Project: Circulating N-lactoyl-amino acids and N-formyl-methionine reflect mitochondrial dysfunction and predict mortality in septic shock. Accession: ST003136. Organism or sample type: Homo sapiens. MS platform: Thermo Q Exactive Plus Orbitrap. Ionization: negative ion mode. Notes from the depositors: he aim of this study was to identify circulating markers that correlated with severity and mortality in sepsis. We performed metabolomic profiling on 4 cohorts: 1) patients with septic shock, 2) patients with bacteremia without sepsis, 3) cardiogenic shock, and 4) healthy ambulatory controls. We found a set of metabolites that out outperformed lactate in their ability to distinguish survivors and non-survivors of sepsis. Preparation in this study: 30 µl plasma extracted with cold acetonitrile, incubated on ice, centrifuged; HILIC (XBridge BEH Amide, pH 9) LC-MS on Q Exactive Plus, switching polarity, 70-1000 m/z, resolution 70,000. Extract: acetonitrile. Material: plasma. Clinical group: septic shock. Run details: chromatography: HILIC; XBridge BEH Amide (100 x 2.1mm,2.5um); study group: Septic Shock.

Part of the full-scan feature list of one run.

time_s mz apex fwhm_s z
93 491.375 1.4e5 6 -
93 171.012 1.3e5 6 -
93 173.072 1.3e5 9 -
93 285.125 1.3e5 5 -
93 489.359 1.3e5 8 -
93 90.958 9.2e4 5 -
93 465.359 8.9e4 6 -
93 493.390 8.8e4 7 -
93 107.038 8.5e4 5 -
93 804.577 8.3e4 9 -
93 567.464 7.9e4 6 -
93 90.732 7.6e4 5 -
93 285.207 7.4e4 9 -
94 716.523 4.5e5 5 -
94 425.254 2.9e5 8 -
94 827.595 2.5e5 7 1
94 409.157 2.4e5 5 -
94 135.056 2.2e5 26 -
94 539.432 1.5e5 7 -
94 180.103 1.3e5 5 -
94 467.374 1.1e5 5 -
94 463.344 1.1e5 10 -
94 195.033 9.8e4 7 -
94 511.401 9.5e4 5 -
95 659.403 4.9e5 6 2
95 84.951 4.8e5 6 -
95 247.073 4.3e5 7 2
95 326.116 4.2e5 14 -
95 286.622 4.1e5 8 2
95 315.254 4.0e5 6 -
95 155.108 3.5e5 7 -
95 455.248 3.0e5 6 1
95 387.185 2.4e5 6 -
95 537.416 2.4e5 8 1
95 671.403 1.9e5 5 -
95 313.239 1.3e5 13 -
95 453.231 1.2e5 7 -
95 159.067 8.5e4 8 -
95 108.046 6.8e4 9 -
97 181.087 7.4e5 5 -
